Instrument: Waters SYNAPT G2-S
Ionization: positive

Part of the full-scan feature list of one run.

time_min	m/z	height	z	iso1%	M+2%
2.67	768.108	2.1e2	-	-	-
2.68	338.960	1.3e2	-	-	-
2.69	301.070	1.5e2	-	-	-
2.70	199.177	1.7e2	-	-	-
2.71	429.036	2.2e2	-	-	-
2.71	293.101	5.9e1	-	-	-
2.71	194.115	3.3e2	-	-	-
2.71	171.146	1.5e2	-	-	-
2.71	170.094	1.9e2	-	-	-
2.71	143.016	1.0e2	-	-	-
2.71	187.140	9.5e1	-	-	-
2.72	241.982	9.4e1	-	-	-
2.73	177.125	1.6e2	-	-	-
2.73	281.094	1.2e2	-	-	-
2.75	768.097	1.8e2	-	-	-
2.76	846.009	7.3e1	-	-	-
2.77	240.983	3.6e2	-	-	-
2.77	83.997	1.8e2	-	-	-
2.77	122.057	1.7e2	-	-	-
2.77	180.972	1.4e2	-	-	-
2.77	234.899	1.2e2	-	-	-
2.77	126.020	8.9e1	-	-	-
2.77	767.095	2.7e2	-	-	-
2.77	172.940	2.0e2	-	-	-
2.77	187.123	1.4e2	-	-	-
2.77	116.985	9.0e1	-	-	-
2.78	125.024	2.3e2	-	-	-
2.78	158.010	1.6e2	-	-	-
2.78	806.055	9.2e1	-	-	-
2.79	140.000	3.4e2	-	-	-
2.79	159.055	1.3e2	-	-	-
2.79	261.121	1.2e2	-	-	-
2.79	129.100	8.1e1	-	-	-
2.79	132.100	6.7e1	-	-	-
2.79	767.602	2.7e2	-	-	-
2.79	170.126	2.3e2	-	-	-
2.79	112.921	8.1e1	-	-	-
2.79	766.084	8.0e1	-	-	-
2.79	130.930	6.6e1	-	-	-
2.80	214.952	3.0e2	-	-	-
2.80	161.092	1.6e2	-	-	-
2.80	507.990	2.0e2	-	-	-
2.80	156.963	1.2e2	-	-	-
2.80	250.115	9.2e1	-	-	-
2.81	84.995	2.4e2	-	-	-
2.82	180.974	1.4e2	-	-	-
2.82	776.101	3.6e2	-	-	-
2.82	126.020	2.4e2	-	-	-
2.82	102.967	2.0e2	-	-	-
2.82	101.007	2.1e2	-	-	-
2.82	219.051	1.4e2	-	-	-
2.82	507.997	1.3e2	-	-	-
2.82	134.941	8.1e1	-	-	-
2.84	384.559	2.6e2	-	-	-
2.84	786.092	1.2e2	-	-	-
2.85	83.998	1.3e2	-	-	-
2.85	122.059	9.4e1	-	-	-
2.86	111.090	2.9e2	-	-	-
2.86	385.057	2.6e2	-	-	-
2.87	261.120	1.4e2	-	-	-
2.87	219.052	1.4e2	-	-	-
2.87	158.011	1.2e2	-	-	-
2.87	240.985	2.0e2	-	-	-
2.88	507.993	2.0e2	-	-	-
2.88	768.101	1.9e2	-	-	-
2.88	159.056	1.3e2	-	-	-
2.89	198.971	1.1e2	-	-	-
2.90	125.023	2.6e2	-	-	-
2.92	172.939	2.5e2	-	-	-
2.92	156.978	7.7e1	-	-	-
2.92	112.921	8.6e1	-	-	-
2.93	301.071	2.9e2	-	-	-
2.93	195.117	1.7e2	-	-	-
2.93	150.110	3.3e2	-	-	-
2.93	177.124	1.5e2	-	-	-
2.94	140.003	2.1e2	-	-	-
2.94	281.095	1.7e2	-	-	-
2.94	130.930	1.5e2	-	-	-
2.96	338.961	2.0e2	-	-	-
2.96	102.967	1.5e2	-	-	-
2.96	170.093	1.2e2	-	-	-
2.96	154.930	1.1e2	-	-	-
2.99	126.019	2.6e2	-	-	-
2.99	99.977	2.1e2	-	-	-
3.00	157.971	1.5e2	-	-	-
3.00	776.097	2.4e2	-	-	-
3.00	384.554	1.6e2	-	-	-
3.01	139.049	7.5e1	-	-	-
3.01	128.950	1.3e2	-	-	-
3.01	214.950	2.4e2	-	-	-
3.01	143.018	2.2e2	-	-	-
3.02	775.102	3.6e2	-	-	-
3.02	149.021	2.6e2	-	-	-
3.02	142.034	2.1e2	-	-	-
3.02	83.998	1.9e2	-	-	-
3.03	183.110	3.3e2	-	-	-
3.04	197.122	1.7e2	-	-	-
3.04	195.116	1.1e2	-	-	-
3.06	111.090	2.5e2	-	-	-
3.06	159.113	1.3e2	-	-	-
